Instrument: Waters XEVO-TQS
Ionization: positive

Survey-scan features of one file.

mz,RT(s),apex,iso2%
357.221,376,3.9e7,-
356.901,376,3.8e7,-
357.157,376,3.7e7,-
357.285,376,3.5e7,-
356.837,376,3.4e7,-
356.773,376,3.4e7,-
356.645,376,2.4e7,-
357.413,376,2.0e7,-
357.477,376,1.9e7,-
357.349,378,2.8e7,-
144.888,384,2.2e7,-
144.568,384,1.9e7,-
146.681,384,1.1e7,-
146.553,384,9.2e6,-
280.258,384,8.2e6,-
279.745,384,7.9e6,-
146.489,384,7.1e6,-
144.952,386,2.3e7,-
145.144,386,2.3e7,-
144.824,386,2.3e7,-
145.016,386,2.2e7,-
144.504,386,1.6e7,-
146.745,386,1.2e7,-
147.130,386,1.1e7,-
145.336,386,9.0e6,-
371.179,388,3.9e7,-
371.115,388,3.7e7,-
370.859,388,3.5e7,-
371.051,388,3.3e7,-
370.923,388,3.1e7,-
145.272,388,1.5e7,-
371.307,391,3.3e7,-
370.987,391,3.1e7,-
371.243,391,3.0e7,-
370.795,391,3.0e7,-
371.371,391,2.6e7,-
370.731,391,2.5e7,-
371.435,391,2.5e7,-
719.077,391,1.3e7,-
718.949,391,1.1e7,-
280.065,393,9.3e6,-
280.129,393,8.1e6,-
279.681,393,7.4e6,-
147.898,397,6.7e7,-
147.642,397,6.4e7,-
55.871,397,1.9e7,-
55.999,397,1.8e7,-
56.063,397,1.7e7,-
55.743,397,1.6e7,-
55.807,397,1.6e7,-
56.127,397,1.5e7,-
56.255,397,1.4e7,-
56.191,397,1.4e7,-
55.679,397,1.2e7,-
178.124,397,8.2e6,-
178.060,397,7.1e6,-
318.868,399,3.1e7,-
318.932,399,2.9e7,-
319.124,399,2.8e7,-
319.060,399,2.7e7,-
319.188,399,2.3e7,-
73.867,399,8.7e6,-
318.804,401,2.4e7,-
655.378,401,2.3e7,-
657.939,401,1.3e7,-
656.658,403,4.9e7,-
655.058,403,4.6e7,-
654.930,403,4.6e7,-
656.850,403,4.5e7,-
654.802,403,4.4e7,-
656.722,403,4.4e7,-
654.994,403,4.4e7,-
655.634,403,1.9e7,-
657.747,403,1.8e7,-
655.506,403,1.7e7,-
658.963,403,1.6e7,-
658.835,403,1.6e7,-
658.579,403,1.5e7,-
658.899,403,1.5e7,-
659.027,403,1.4e7,-
658.771,403,1.4e7,-
658.643,403,1.3e7,-
659.091,403,1.2e7,-
461.263,405,7.5e7,-
461.135,405,7.3e7,-
461.199,405,7.3e7,-
461.327,405,7.1e7,-
214.304,405,7.1e7,-
461.071,405,7.0e7,-
461.007,405,6.9e7,-
460.943,405,6.8e7,-
460.879,405,6.6e7,-
460.815,405,6.4e7,-
461.391,405,6.4e7,-
214.240,405,6.2e7,-
214.112,405,5.8e7,-
213.983,405,5.8e7,-
214.176,405,5.8e7,-
461.455,405,5.5e7,-
214.048,405,5.3e7,-
656.914,405,4.5e7,-
657.106,405,4.2e7,-
654.738,405,4.1e7,-
654.610,405,4.1e7,-
657.170,405,4.0e7,-
657.234,405,3.3e7,-
358.310,405,2.5e7,-
657.362,405,2.5e7,-
657.426,405,2.4e7,-
655.762,405,1.9e7,-
657.682,405,1.7e7,-
657.811,405,1.5e7,-
658.707,405,1.5e7,-
658.515,405,1.2e7,-
658.067,405,1.2e7,-
215.200,407,6.0e7,-
84.882,407,4.9e7,-
656.786,407,4.8e7,-
98.011,407,4.7e7,-
657.042,407,4.6e7,-
215.264,407,4.6e7,-
98.203,407,4.4e7,-
84.690,407,4.4e7,-
656.978,407,4.3e7,-
654.545,407,3.6e7,-
657.298,407,3.2e7,-
97.499,407,3.0e7,-
85.267,407,2.6e7,-
167.429,407,2.1e7,-
655.442,407,2.0e7,-
655.698,407,1.8e7,-
81.552,407,1.7e7,-
81.616,407,1.7e7,-
81.360,407,1.5e7,-
81.424,407,1.4e7,-
658.131,407,1.4e7,-
81.232,407,1.3e7,-
659.155,407,1.2e7,-
166.725,409,7.6e7,-
215.136,409,7.3e7,-
214.816,409,7.2e7,-
255.861,409,7.1e7,-
166.597,409,7.1e7,-
215.008,409,7.0e7,-
256.053,409,6.5e7,-
255.925,409,6.5e7,-
255.989,409,6.5e7,-
255.733,409,6.4e7,-
166.533,409,6.2e7,-
255.605,409,6.2e7,-
255.669,409,6.2e7,-
167.301,409,6.1e7,-
256.117,409,5.9e7,-
255.797,409,5.8e7,-
255.541,409,5.6e7,-
97.883,409,5.3e7,-
97.947,409,5.3e7,-
256.182,409,5.3e7,-
255.477,409,5.1e7,-
126.381,409,5.1e7,-
84.754,409,4.9e7,-
97.755,409,4.8e7,-
98.075,409,4.7e7,-
97.627,409,4.5e7,-
85.075,409,4.5e7,-
85.010,409,4.3e7,-
97.691,409,4.2e7,-
256.246,409,4.2e7,-
84.562,409,4.2e7,-
255.413,409,4.1e7,-
167.365,409,3.9e7,-
97.563,409,3.8e7,-
85.203,409,3.6e7,-
256.310,409,3.1e7,-
215.328,409,2.6e7,-
344.992,409,2.3e7,-
345.056,409,2.3e7,-
344.736,409,2.3e7,-
97.435,409,2.3e7,-
344.671,409,2.3e7,-
344.800,409,2.2e7,-
344.928,409,2.1e7,-
345.120,409,2.0e7,-
98.331,409,2.0e7,-
344.864,409,1.9e7,-
344.607,409,1.9e7,-
344.479,409,1.8e7,-
256.374,409,1.7e7,-
657.618,409,1.7e7,-
100.124,409,1.7e7,-
166.405,409,1.7e7,-
345.184,409,1.6e7,-
658.003,409,1.5e7,-
81.680,409,1.4e7,-
657.874,409,1.4e7,-
658.451,409,1.2e7,-
125.420,411,7.2e7,-
97.819,411,4.9e7,-
84.626,411,4.5e7,-
84.946,411,4.5e7,-
